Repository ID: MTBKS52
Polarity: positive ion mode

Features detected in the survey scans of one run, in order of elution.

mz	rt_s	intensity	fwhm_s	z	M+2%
179.056	144	1.6e1	2	-	-
114.974	144	1.5e1	11	-	-
117.941	144	1.1e1	4	-	-
102.016	144	8.4e0	9	-	-
130.972	145	4.9e1	14	-	-
305.130	146	3.1e1	4	-	-
321.101	146	1.3e1	4	-	-
121.091	146	8.9e0	5	-	-
169.054	147	2.3e1	4	-	-
117.936	147	1.1e1	4	-	-
187.064	147	1.7e1	4	-	-
145.931	148	1.5e1	4	-	-
112.957	149	1.2e1	7	-	-
141.964	149	4.2e1	3	1	17
159.977	150	9.0e0	5	-	-
434.165	150	2.2e1	4	-	-
171.027	151	2.4e1	3	-	-
233.990	151	9.1e0	4	-	-
189.961	151	3.6e1	3	-	-
112.966	153	1.0e1	4	-	-
131.051	153	5.0e1	3	-	-
149.062	153	3.6e1	4	-	-
103.057	153	3.2e1	3	-	-
131.056	154	4.6e1	3	-	-
452.180	154	1.1e1	3	-	-
745.376	154	9.1e0	4	-	-
102.014	155	1.1e1	6	-	-
137.061	156	1.6e1	2	-	-
434.169	156	2.7e1	3	-	-
111.986	157	9.1e0	7	-	-
139.029	157	1.2e1	4	-	-
130.012	157	9.1e0	9	-	-
143.960	158	9.1e0	6	-	-
317.189	159	1.8e1	4	-	-
110.021	159	1.1e1	5	-	-
159.969	159	1.1e1	4	-	-
261.049	160	2.4e1	3	-	-
382.172	160	1.7e1	4	-	-
195.127	160	1.7e1	2	-	-
132.106	160	1.1e1	3	-	-
139.990	161	8.1e0	5	-	-
422.158	162	1.4e1	4	-	-
186.961	162	3.2e1	6	-	-
141.966	164	3.3e1	4	-	-
158.085	164	1.4e1	4	-	-
115.969	164	1.1e1	4	-	-
117.937	165	1.0e1	4	-	-
111.985	165	1.5e1	5	-	-
114.970	166	1.0e1	4	-	-
404.156	166	3.9e1	3	-	-
186.965	166	2.8e1	19	-	-
308.105	166	2.3e1	5	-	-
111.021	166	2.3e1	30	-	-
331.001	167	2.1e1	3	-	-
159.033	167	1.4e1	2	-	-
130.012	167	9.1e0	3	-	-
128.955	167	4.0e1	12	-	-
243.144	167	1.6e1	3	-	-
145.937	168	1.5e1	7	-	-
102.015	168	9.1e0	11	-	-
128.953	169	3.3e1	7	1	-
156.965	170	9.1e0	4	-	-
254.086	171	1.0e1	5	-	-
132.105	171	1.6e1	4	-	-
100.508	172	9.1e0	5	-	-
189.123	172	2.7e1	3	-	-
117.938	175	1.1e1	6	-	-
111.019	175	2.4e1	4	-	-
247.137	175	1.7e1	2	-	-
186.963	176	3.5e1	8	-	-
112.018	176	8.1e0	3	-	-
141.963	176	3.7e1	29	-	-
135.107	176	2.4e1	3	-	-
243.141	177	3.9e1	3	-	-
229.159	177	1.7e1	6	-	-
110.021	179	1.3e1	5	-	-
236.939	179	9.9e0	4	-	-
169.979	180	1.1e1	5	-	-
314.098	182	1.2e1	3	-	-
112.960	182	1.0e1	11	-	-
373.252	182	9.1e0	3	-	-
502.128	183	3.0e1	3	-	-
114.974	183	1.3e1	5	-	-
111.024	184	2.8e1	16	-	-
115.971	184	1.2e1	5	-	-
117.936	184	9.1e0	3	-	-
231.173	185	4.3e1	4	-	-
102.015	185	1.1e1	11	-	-
141.964	186	3.6e1	9	-	-
111.021	186	2.4e1	14	-	-
295.167	186	1.1e1	3	-	-
117.943	187	9.1e0	8	-	-
229.159	187	4.6e1	4	-	-
186.962	187	2.8e1	3	-	-
110.021	188	9.6e0	7	-	-
145.937	189	1.5e1	5	-	-
112.965	189	1.3e1	7	-	-
126.964	189	9.1e0	3	-	-
115.967	189	1.4e1	6	-	-
156.973	189	1.1e1	8	-	-
111.988	190	1.3e1	5	-	-
130.970	191	4.5e1	5	-	-
206.108	192	3.3e1	3	-	-
146.065	192	3.3e1	2	-	-
112.960	192	1.1e1	12	-	-
145.931	192	1.0e1	5	-	-
128.955	193	4.2e1	22	-	-
139.983	193	9.1e0	3	-	-
483.054	194	3.9e1	3	-	-
207.067	194	2.9e1	4	-	-
442.029	194	1.0e1	5	-	-
267.139	194	3.1e1	2	-	-
158.006	194	2.8e1	20	-	-
130.973	195	4.4e1	4	-	-
130.011	195	1.0e1	16	-	-
117.939	196	8.4e0	8	-	-
102.015	197	1.3e1	7	-	-
359.231	198	5.0e1	4	-	-
130.015	198	1.0e1	4	-	-
141.966	199	3.4e1	9	-	-
195.069	199	9.1e0	4	-	-
169.052	199	1.0e1	4	-	-
261.151	200	3.4e1	3	-	-
186.964	200	2.8e1	6	-	-
145.934	200	2.0e1	6	-	-
513.066	200	1.0e1	3	-	-
156.966	200	9.1e0	7	-	-
141.962	200	3.4e1	12	-	-
114.977	201	1.2e1	10	-	-
159.968	201	1.1e1	7	-	-
145.931	201	1.0e1	4	-	-
128.954	202	4.0e1	16	-	-
599.163	203	2.2e1	4	-	-
102.015	203	1.2e1	3	-	-
295.172	205	2.0e1	2	-	-
147.049	205	1.4e1	4	-	-
130.970	206	4.9e1	19	-	-
111.021	207	3.2e1	18	-	-
788.245	208	1.5e1	3	-	-
115.969	208	1.1e1	4	-	-
156.976	210	9.6e0	5	-	-
374.229	210	1.5e1	3	-	-
159.972	211	1.4e1	7	-	-
114.974	211	1.2e1	5	-	-
171.998	211	1.0e1	4	-	-
130.013	212	1.3e1	9	-	-
117.939	212	9.4e0	7	-	-
182.968	212	1.0e1	3	-	-
334.040	213	3.2e1	2	-	-
436.177	213	1.6e1	3	-	-
127.080	213	1.4e1	2	-	-
111.987	213	1.2e1	7	-	-
186.962	214	2.9e1	12	-	-
279.143	214	1.9e1	3	-	-
112.018	214	1.5e1	10	-	-
111.982	215	1.3e1	5	-	-
614.142	216	2.4e1	3	-	-
439.189	218	1.6e1	6	-	-
128.952	219	3.4e1	6	-	-
145.936	219	1.3e1	4	-	-
186.957	219	2.6e1	3	-	-
436.181	219	1.9e1	5	-	-
467.122	220	4.5e1	3	-	-
449.112	220	4.2e1	4	-	-
139.025	220	9.1e0	6	-	-
444.219	221	1.2e1	5	-	-
147.049	221	2.1e1	3	-	-
406.170	222	1.3e1	2	-	-
401.166	223	3.7e1	5	-	-
111.022	224	2.6e1	10	-	-
112.961	224	1.0e1	3	-	-
111.985	225	1.8e1	5	-	-
115.969	225	1.0e1	8	-	-
143.966	225	9.1e0	4	-	-
158.007	226	2.7e1	24	-	-
111.018	226	2.2e1	3	-	-
158.011	226	2.0e1	5	-	-
114.973	226	1.2e1	2	-	-
597.151	227	4.5e1	5	1	-
609.610	227	2.1e1	3	-	-
924.641	227	1.5e1	4	-	-
607.103	228	1.8e1	3	-	-
605.134	228	1.4e1	5	-	-
339.059	228	1.4e1	4	-	-
1194.327	228	1.1e1	3	-	-
629.150	228	1.1e1	4	-	-
681.093	229	4.3e1	3	-	-
619.120	229	1.8e1	3	-	-
130.010	229	1.5e1	5	-	-
683.084	229	1.5e1	4	-	-
177.056	230	1.0e1	5	-	-
112.019	230	1.3e1	13	-	-
172.002	231	9.1e0	5	-	-
440.113	232	1.9e1	2	-	-
186.964	232	3.1e1	12	-	-
377.148	233	1.1e1	3	-	-
724.094	234	2.0e1	3	-	-
633.152	235	3.8e1	2	-	-
545.041	235	3.3e1	2	-	-
1276.258	235	2.7e1	2	-	-
447.093	235	1.6e1	5	-	-
1221.320	236	2.9e1	4	-	-
333.044	236	2.7e1	3	-	-
635.130	236	1.9e1	4	-	-
128.955	237	4.7e1	24	-	-
145.938	237	1.2e1	5	-	-
115.968	237	1.4e1	2	-	-
154.999	238	1.0e1	3	-	-
111.986	238	1.2e1	7	-	-
595.175	240	2.8e1	3	-	-
110.022	240	1.5e1	7	-	-
112.963	240	1.1e1	4	-	-
156.973	240	8.1e0	4	-	-
652.820	241	4.4e1	3	2	-
158.005	242	1.9e1	8	-	-
112.015	242	1.5e1	4	-	-
330.556	243	3.3e1	3	-	-
708.067	243	2.4e1	3	-	-
659.104	243	2.1e1	4	-	-
1746.386	244	4.9e1	2	1	-
667.094	244	2.3e1	4	-	-
593.632	244	1.8e1	3	-	-
584.123	244	1.6e1	2	-	-
1520.285	245	2.9e1	3	-	-
130.013	245	9.1e0	5	-	-
1294.208	245	3.4e1	2	-	-
612.180	245	1.0e1	7	-	-
611.167	246	3.7e1	7	-	-
114.975	247	9.1e0	3	-	-
448.102	247	5.0e1	3	-	-
130.971	248	4.8e1	9	-	-
110.016	248	1.4e1	5	-	-
102.014	248	1.1e1	6	-	-
758.208	248	8.9e0	3	-	-
145.932	249	9.1e0	5	-	-
139.029	249	9.1e0	5	-	-
568.173	250	2.1e1	3	-	-
330.558	250	1.7e1	3	-	-
141.059	250	1.1e1	2	-	-
158.008	251	2.2e1	4	-	-
100.510	251	1.1e1	6	-	-
159.105	252	3.5e1	7	-	-
156.970	252	1.3e1	7	-	-
111.984	252	1.3e1	9	-	-
314.073	252	1.0e1	3	-	-
186.961	252	3.6e1	9	-	-
102.019	252	1.1e1	5	-	-
169.983	252	9.0e0	7	-	-
112.962	252	8.6e0	8	-	-
145.936	253	1.2e1	3	-	-
114.968	253	8.6e0	3	-	-
655.189	254	4.1e1	4	-	-
656.209	254	8.1e0	4	-	-
610.275	255	1.6e1	4	-	-
158.004	256	2.4e1	4	-	-
617.151	257	4.7e1	4	-	-
599.176	257	4.2e1	3	-	-
130.012	257	1.5e1	3	-	-
652.106	257	1.1e1	3	-	-
114.974	257	1.1e1	3	-	-
325.044	257	2.1e1	4	-	-
1244.248	258	4.1e1	3	-	-
646.073	258	1.3e1	3	-	-
339.080	259	2.8e1	5	-	-
182.982	260	8.5e0	5	-	-
169.983	261	1.1e1	7	-	-
130.014	261	1.1e1	4	-	-
186.960	262	3.2e1	6	-	-
239.136	262	2.0e1	2	-	-
141.962	262	2.7e1	4	-	-
611.168	262	1.0e1	3	-	-
171.999	263	1.2e1	6	-	-
566.170	263	3.3e1	4	-	-
810.100	263	1.3e1	3	-	-
143.112	264	1.3e1	3	-	-
112.960	264	9.4e0	4	-	-
611.155	264	1.1e1	3	-	-
801.194	265	3.9e1	5	-	-
1411.390	265	3.0e1	2	-	-
663.138	265	1.6e1	4	-	-
177.060	265	1.2e1	3	-	-
117.940	265	9.1e0	3	-	-
647.167	265	5.0e1	2	-	-
1303.284	265	4.9e1	3	1	-
819.202	265	4.1e1	3	1	-
786.211	265	2.1e1	3	-	-
651.625	265	1.7e1	2	-	-
683.116	265	1.1e1	3	-	-
340.050	266	2.8e1	3	-	-
464.127	266	2.2e1	5	-	-
785.197	266	2.2e1	4	-	-
843.125	266	1.3e1	4	-	-
219.106	266	2.3e1	2	-	-
159.968	267	9.1e0	5	-	-
102.016	267	1.2e1	5	-	-
186.957	268	2.5e1	5	-	-
112.958	268	1.5e1	4	-	-
155.041	268	1.4e1	5	-	-
111.987	269	2.0e1	12	-	-
130.012	269	1.1e1	4	-	-
117.933	269	9.1e0	4	-	-
114.974	270	1.0e1	7	-	-
801.235	270	3.8e1	3	-	-
654.139	271	2.9e1	3	-	-
374.230	271	1.8e1	4	-	-
141.965	272	3.7e1	15	-	-
332.223	272	3.5e1	2	-	-
112.963	272	1.2e1	5	-	-
100.510	272	1.0e1	8	-	-
154.997	272	1.1e1	4	-	-
143.045	272	1.0e1	4	-	-
139.994	272	9.1e0	3	-	-
186.964	273	3.2e1	5	-	-
515.153	273	9.1e0	2	-	-
114.974	274	1.0e1	7	-	-
787.227	274	2.5e1	7	-	-
110.022	274	1.5e1	8	-	-
102.017	274	1.2e1	5	-	-
128.954	275	4.5e1	23	-	-
577.157	275	1.2e1	10	-	-
169.982	275	1.2e1	5	-	-
130.011	277	1.1e1	8	-	-
159.967	277	1.4e1	5	-	-
285.176	277	8.1e0	5	-	-
186.962	278	3.1e1	5	-	-
137.063	279	3.0e1	4	-	-
115.969	279	1.6e1	9	-	-
596.183	279	1.1e1	4	-	-
625.174	279	2.7e1	4	-	-
359.142	279	2.3e1	6	-	-
193.090	279	1.9e1	3	-	-
369.133	279	1.6e1	3	-	-
559.157	280	1.6e1	5	-	-
184.974	280	1.0e1	5	-	-
139.028	280	9.1e0	5	-	-
110.019	281	1.4e1	9	-	-
112.018	283	1.9e1	5	-	-
145.936	283	1.4e1	3	-	-
557.169	283	2.6e1	5	-	-
625.180	283	2.0e1	3	-	-
533.202	283	1.3e1	2	-	-
316.049	284	1.1e1	7	-	-
111.990	284	1.6e1	13	-	-
159.966	285	1.1e1	4	-	-
113.969	285	5.0e1	5	-	-
186.962	286	3.1e1	11	-	-
577.154	286	1.7e1	7	-	-
112.022	286	1.8e1	5	-	-
154.997	286	1.2e1	6	-	-
102.018	287	1.8e1	4	-	-
595.183	289	3.1e1	6	-	-
130.014	289	1.1e1	6	-	-
758.027	290	1.0e1	2	-	-
147.048	290	3.0e1	4	-	-
827.683	291	3.6e1	2	-	-
839.172	291	2.7e1	4	-	-
429.078	291	1.7e1	3	-	-
1657.353	291	1.2e1	2	-	-
744.228	291	4.6e1	2	-	-
823.210	291	4.3e1	3	-	-
857.152	291	2.5e1	3	-	-
169.982	291	1.3e1	19	-	-
195.068	291	1.2e1	4	-	-
815.220	292	3.1e1	4	1	-
812.677	292	2.2e1	3	-	-
211.140	292	2.1e1	5	-	-
444.118	292	1.0e1	4	-	-
413.067	292	2.9e1	3	2	-
1625.376	292	2.3e1	2	-	-
833.218	292	2.1e1	4	-	-
827.140	292	1.7e1	5	-	-
793.208	293	4.3e1	3	-	-
797.669	293	3.2e1	4	2	-
414.071	293	2.3e1	4	2	-
1541.429	293	1.8e1	2	-	-
596.184	294	9.1e0	5	-	-
804.189	295	1.8e1	2	-	-
117.965	295	9.1e0	7	-	-
110.020	295	1.5e1	11	-	-
154.995	295	1.0e1	3	-	-
114.976	295	9.1e0	7	-	-
207.069	296	4.8e1	3	-	-
115.968	297	1.9e1	6	-	-
111.021	297	4.1e1	49	-	-
577.161	297	2.5e1	9	-	-
186.958	298	3.5e1	5	-	-
355.123	298	2.6e1	4	-	-
273.170	298	1.1e1	4	-	-
182.194	298	4.7e1	4	-	-
343.122	298	1.1e1	3	-	-
671.201	299	4.8e1	5	1	-
145.933	299	1.3e1	4	-	-
186.963	300	3.9e1	8	-	-
102.015	301	1.5e1	12	-	-
510.247	302	2.7e1	4	-	-
111.988	302	1.4e1	4	-	-
154.999	302	1.3e1	3	-	-
642.198	302	2.3e1	3	-	-
493.140	302	1.9e1	4	-	-
158.007	303	2.9e1	33	-	-
